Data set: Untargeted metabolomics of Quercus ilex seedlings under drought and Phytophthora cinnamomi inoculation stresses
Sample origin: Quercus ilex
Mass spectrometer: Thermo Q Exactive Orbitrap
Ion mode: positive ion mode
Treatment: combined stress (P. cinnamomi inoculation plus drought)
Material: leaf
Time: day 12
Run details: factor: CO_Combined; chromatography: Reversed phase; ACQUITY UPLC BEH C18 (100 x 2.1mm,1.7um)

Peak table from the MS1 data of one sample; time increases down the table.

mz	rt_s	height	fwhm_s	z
279.156	436	1.4e6	3	-
235.132	436	1.2e6	4	-
271.085	436	4.1e6	3	1
351.141	436	3.2e6	3	1
127.111	436	2.7e6	3	1
545.256	437	2.0e6	5	1
329.159	437	1.2e6	5	-
231.096	437	1.2e6	3	-
575.281	437	2.3e6	4	1
361.294	437	2.2e6	3	1
343.284	437	2.1e6	3	1
515.224	437	1.9e6	4	1
241.140	437	1.7e6	3	-
575.246	437	1.2e6	3	1
325.273	437	1.2e6	4	1
423.234	437	1.2e6	3	-
543.240	437	1.1e7	3	1
123.044	437	4.9e6	3	1
224.128	437	1.8e6	3	1
521.258	437	1.3e6	3	1
309.203	438	1.3e6	4	-
239.200	438	1.2e6	3	-
327.158	439	4.8e6	3	1
345.169	439	3.6e6	3	1
137.059	439	1.7e6	4	-
679.329	439	1.3e6	3	1
279.192	439	1.3e6	4	-
252.156	439	1.2e6	3	-
362.195	439	3.4e6	3	1
125.986	440	6.3e6	15	-
134.996	441	7.4e6	39	-
644.950	441	1.9e6	3	2
621.229	441	1.3e6	3	1
129.054	441	1.6e6	131	-
311.219	441	1.4e6	4	1
499.214	441	1.1e7	3	1
494.259	441	2.6e6	3	1
555.276	441	1.3e6	7	1
525.229	442	2.5e6	3	1
203.179	442	2.0e6	6	1
268.188	443	1.9e6	4	1
214.180	443	1.7e6	3	-
383.276	443	9.3e6	3	1
255.090	443	8.3e6	3	1
135.116	443	2.9e6	4	1
659.136	443	2.0e6	3	1
153.127	443	1.4e6	4	-
343.284	443	1.2e6	3	-
637.154	444	2.0e6	3	1
249.109	444	1.2e6	3	-
637.188	444	1.5e6	3	1
615.206	444	1.4e6	3	1
581.256	444	1.4e6	3	1
317.195	444	1.3e6	3	1
339.177	444	1.2e6	3	1
225.109	444	1.2e6	3	-
577.224	445	6.3e6	3	1
466.264	445	2.2e6	4	1
472.222	445	1.4e6	14	1
223.169	445	1.2e6	3	-
193.158	445	2.7e6	3	1
175.148	445	1.6e6	3	1
246.206	445	1.4e6	3	1
251.161	445	9.7e6	3	1
213.146	445	3.8e6	3	1
211.169	445	2.5e6	3	1
231.135	445	2.3e6	4	1
225.148	446	2.2e6	3	-
125.986	446	6.6e6	6	-
277.177	446	1.7e6	4	1
439.193	446	3.9e6	3	1
291.120	446	2.3e6	3	1
357.132	447	1.2e6	6	1
195.174	447	3.0e6	3	1
177.163	448	5.1e6	3	1
238.177	448	3.0e6	3	1
216.195	448	1.9e6	3	1
679.510	448	1.3e6	4	2
125.986	448	6.8e6	2	-
701.492	448	3.5e6	3	2
690.501	448	1.4e6	3	2
353.156	448	6.3e6	3	1
125.986	449	7.2e6	3	-
471.219	449	6.3e6	14	-
577.224	449	5.1e6	3	1
487.214	449	3.2e6	5	1
385.292	450	5.2e6	5	1
231.099	450	3.3e6	5	1
542.259	450	1.8e6	3	1
507.221	450	1.4e6	3	1
541.224	451	3.5e6	3	1
125.986	452	6.9e6	1	-
609.287	452	1.3e6	3	1
149.023	453	5.7e6	3	1
223.096	453	5.7e6	3	1
537.266	453	4.8e6	16	1
181.049	453	1.4e6	3	-
539.282	453	1.4e6	8	1
177.054	453	7.6e6	3	1
341.266	453	2.5e6	3	1
163.039	453	1.6e6	3	-
515.283	454	1.4e6	4	1
307.263	454	1.7e6	4	1
758.034	455	3.0e6	4	2
736.052	455	1.4e6	3	2
188.200	455	5.5e6	3	1
747.043	455	1.5e6	3	2
547.214	455	9.6e6	3	1
235.169	455	3.2e6	3	1
311.148	455	2.8e6	4	-
267.195	455	2.5e6	3	1
339.177	455	1.8e6	3	1
253.179	455	1.7e6	3	1
197.114	455	1.6e6	3	-
239.200	456	1.3e6	3	-
125.986	456	7.4e6	3	-
181.122	457	7.7e6	3	1
199.133	457	5.9e6	3	1
203.179	457	3.8e6	4	1
221.189	457	2.5e6	4	1
439.229	457	5.5e6	3	1
213.148	457	1.7e6	3	-
219.174	458	2.7e6	4	1
201.163	458	2.3e6	3	1
639.297	458	1.4e6	3	1
263.164	459	4.8e6	3	1
527.245	459	2.2e6	8	-
447.219	459	2.2e6	3	1
575.282	459	1.8e6	4	1
177.163	460	1.8e6	3	1
213.184	460	1.4e6	3	1
195.174	460	2.0e6	3	1
814.576	460	2.1e6	4	2
183.138	461	1.2e6	4	-
180.135	461	5.4e6	3	1
249.109	462	1.3e6	3	1
163.075	462	1.7e6	3	-
125.986	463	7.7e6	6	-
307.262	463	1.5e6	4	1
223.130	463	1.3e6	3	-
277.177	463	3.8e6	4	1
233.151	464	1.5e6	3	1
459.219	465	1.2e6	3	1
541.224	466	1.3e6	3	1
279.192	466	3.4e6	7	1
555.276	466	1.3e6	6	1
125.986	467	7.8e6	3	-
327.289	467	2.1e6	4	1
345.299	467	1.3e6	5	1
363.310	468	3.4e6	5	-
291.268	468	1.7e6	5	1
268.188	469	1.9e6	3	1
315.192	471	1.2e6	3	1
231.135	471	3.1e6	6	1
227.104	471	2.9e6	3	1
251.125	471	2.1e6	3	1
209.153	471	1.8e6	6	1
125.986	472	8.5e6	4	-
235.166	472	1.9e6	4	-
149.997	472	1.4e6	192	-
235.130	472	1.2e6	5	-
244.190	473	1.2e7	3	1
226.180	473	7.7e6	3	1
383.276	473	9.0e6	4	1
351.213	473	4.6e6	3	1
527.245	473	1.9e6	8	1
229.179	474	2.4e6	4	1
227.164	474	1.3e6	3	1
251.161	474	2.6e6	3	1
125.986	474	8.0e6	3	-
429.281	474	1.1e6	3	-
139.054	475	1.5e6	165	-
381.057	475	4.5e6	3	1
359.075	475	4.1e6	3	1
315.192	475	3.4e6	3	1
293.210	475	1.7e6	5	1
489.356	475	1.4e6	3	1
160.005	476	1.3e6	141	-
228.195	477	1.2e7	3	1
250.177	477	8.8e6	4	1
381.260	477	2.6e6	4	1
359.278	477	1.7e6	3	1
165.127	477	1.5e6	3	-
673.391	477	8.5e6	4	1
453.335	477	2.6e6	3	1
184.985	478	2.5e6	183	-
249.146	478	2.1e6	3	1
277.177	479	5.7e6	3	1
255.195	479	1.5e6	3	1
203.179	480	3.9e6	3	1
221.189	480	2.6e6	3	1
589.261	481	1.3e6	3	1
367.281	483	9.0e6	3	1
291.268	483	1.7e6	3	1
239.125	483	2.0e6	3	1
125.986	484	8.6e6	9	-
277.177	484	5.4e6	3	1
255.195	484	1.5e6	3	1
125.986	485	8.4e6	2	-
367.151	485	1.9e6	3	1
327.158	485	1.8e6	3	1
307.262	486	3.2e6	3	1
577.297	486	1.7e6	3	1
673.391	487	2.1e6	3	1
427.172	487	1.7e6	3	1
385.292	488	4.5e6	3	1
379.245	489	3.4e6	3	1
333.263	490	5.0e6	3	1
263.056	490	2.7e6	17	-
297.242	490	1.3e6	3	1
355.245	490	5.1e6	3	1
140.068	490	2.0e6	84	-
237.184	490	2.2e6	3	1
367.151	491	1.6e6	3	1
327.158	491	1.3e6	3	1
671.375	491	5.6e6	3	1
573.266	491	2.0e6	3	1
527.245	491	1.4e6	3	1
223.063	491	1.3e6	14	-
531.349	491	1.3e6	4	1
353.229	492	5.3e6	3	1
251.059	492	4.7e6	3	1
167.106	492	3.3e6	4	1
451.320	492	3.2e6	3	1
227.164	492	1.9e6	3	-
121.101	492	1.7e6	4	-
284.070	492	1.5e6	3	-
341.266	492	3.7e6	9	1
283.085	492	2.6e6	3	1
269.105	492	2.1e6	3	1
557.292	492	1.3e6	6	1
489.356	492	6.7e6	3	1
668.435	492	4.1e6	3	1
205.158	492	3.9e6	3	1
471.346	492	2.3e6	3	1
735.361	492	1.2e6	3	1
261.182	493	7.2e6	3	1
379.172	493	3.8e6	3	1
311.148	493	1.6e6	3	1
367.281	494	2.4e6	3	-
307.224	494	1.3e6	3	-
317.135	494	1.3e6	4	1
279.192	495	2.1e6	4	1
125.986	496	8.8e6	13	-
203.179	497	7.8e6	3	1
259.093	497	2.2e6	3	1
221.189	497	1.2e6	7	-
163.039	497	1.2e6	3	-
555.276	497	1.3e6	7	1
251.161	498	2.9e6	3	1
211.169	498	1.5e6	3	1
193.158	498	1.4e6	3	1
127.979	498	2.2e6	186	-
276.268	498	1.5e6	3	1
671.375	499	1.3e6	3	1
84.959	500	1.2e7	66	-
125.986	501	9.0e6	2	-
311.219	502	1.6e6	3	1
255.156	502	1.6e6	3	1
277.177	502	1.3e6	4	1
367.281	503	1.1e7	3	1
125.986	503	8.9e6	10	-
170.096	504	1.2e6	5	1
249.146	505	3.5e6	3	1
381.260	506	2.2e6	5	1
249.109	506	2.9e6	3	1
847.182	508	2.1e6	3	1
825.201	508	1.9e6	3	1
317.172	508	1.8e6	3	1
279.099	509	1.8e6	3	1
191.143	509	3.7e6	3	1
213.124	509	2.1e6	3	1
437.192	509	6.9e6	3	1
432.237	509	1.7e6	3	1
415.211	510	2.6e6	3	1
341.266	510	1.8e6	6	1
123.117	511	3.9e6	4	1
253.074	511	3.5e6	3	1
285.100	511	1.5e6	3	1
271.121	511	1.1e6	3	-
181.122	511	1.7e6	3	1
497.214	511	1.2e6	3	1
673.391	512	1.2e6	4	1
245.114	512	1.1e7	3	1
105.033	512	3.1e6	3	1
167.070	512	1.9e6	3	1
347.315	513	2.0e6	4	1
311.294	513	1.3e6	3	1
293.283	513	3.3e6	3	1
381.260	513	2.4e6	3	1
329.304	513	1.4e6	3	1
259.166	514	1.2e6	4	1
125.986	514	9.0e6	12	-
365.265	515	2.4e6	5	1
275.161	515	1.8e6	3	1
253.179	515	1.4e6	3	1
337.067	515	3.3e6	3	1
315.086	516	2.4e6	3	1
291.268	516	1.5e6	3	1
253.140	517	3.8e6	3	1
231.159	517	1.4e6	3	-
555.276	517	1.9e6	3	1
825.201	517	1.7e6	3	1
847.183	517	1.6e6	3	1
129.127	518	1.2e6	3	-
299.161	518	7.8e6	2	1
221.117	518	3.0e6	2	1
191.143	518	2.0e6	3	1
277.179	518	1.6e6	3	1
294.206	518	1.4e6	2	1
309.205	518	1.2e6	3	-
199.169	519	2.1e6	4	1
111.117	519	1.9e6	3	-
437.192	519	1.8e6	3	1
261.182	520	6.7e6	3	1
221.189	520	1.4e6	3	1
383.276	520	1.3e6	3	1
553.261	521	1.3e6	3	1
172.169	521	2.9e6	3	1
194.151	521	1.6e6	2	1
263.198	522	2.8e6	3	1
309.278	522	1.5e6	4	1
291.268	522	1.4e6	3	1
369.297	523	5.4e6	3	1
173.984	523	2.7e6	109	-
135.080	524	4.2e6	1	-
227.082	524	2.3e6	3	2
347.315	524	2.3e6	3	1
783.500	524	1.3e6	3	1
259.109	524	1.3e6	2	2
483.248	525	1.1e7	4	1
243.095	525	1.1e7	3	2
846.440	525	1.0e7	2	1
119.085	525	8.2e6	3	1
135.080	525	7.5e6	2	1
460.268	525	6.7e6	4	1
281.138	525	5.5e6	3	1
446.253	525	5.1e6	4	1
867.370	525	4.3e6	3	1
476.263	525	3.5e6	4	1
434.184	525	3.2e6	2	2
247.596	525	2.8e6	3	2
236.088	525	2.2e6	3	2
252.101	525	2.0e6	3	2
462.248	525	1.8e6	4	1
444.237	525	1.6e6	4	1
505.180	525	1.5e6	3	1
107.085	525	1.4e6	3	-
500.148	525	1.3e6	3	1
490.279	525	1.2e6	4	1
531.273	525	1.1e6	2	1
474.284	525	9.6e6	3	1
488.299	525	2.4e6	3	1
299.148	525	2.3e6	3	1
458.252	525	2.2e6	3	1
483.185	525	1.7e6	3	1
499.163	525	7.1e6	3	1
165.075	525	1.3e6	3	-
203.179	526	2.0e6	3	1
423.234	527	1.2e6	3	1
379.245	528	1.4e6	3	1
419.239	529	1.5e6	2	1
207.135	529	1.4e6	2	-
200.237	529	8.6e6	3	1
249.146	529	1.9e6	3	1
227.164	529	1.3e6	3	-
263.198	529	1.8e6	7	1
367.281	531	9.1e6	4	1
296.219	531	4.9e6	3	1
819.448	531	2.0e6	3	1
228.195	531	1.6e6	3	1
261.182	531	1.6e6	4	1
125.986	531	8.7e6	13	-
369.297	532	4.8e6	3	1
297.182	532	1.6e6	3	1
379.245	534	2.0e6	3	1
325.271	534	3.0e6	5	-
249.182	536	5.1e6	3	1
383.276	536	1.6e6	3	1
277.179	536	3.7e6	3	1
203.106	536	2.6e6	2	1
336.252	536	2.4e6	3	1
161.096	536	2.1e6	3	1
315.135	536	1.9e6	2	1
819.448	536	1.6e6	3	1
295.224	537	1.6e6	3	1
125.986	537	8.3e6	2	-
537.266	537	4.0e6	4	1
453.166	538	3.2e6	3	1
415.211	538	7.4e6	3	1
851.396	538	2.2e6	2	1
359.240	538	8.4e6	3	1
149.096	538	6.0e6	3	1
354.284	538	4.9e6	3	1
539.282	539	3.6e6	5	1
129.979	539	2.8e6	110	-
655.380	539	1.8e6	3	1
657.396	540	6.6e6	3	1
673.391	540	2.7e6	3	1
517.240	540	1.6e6	2	1
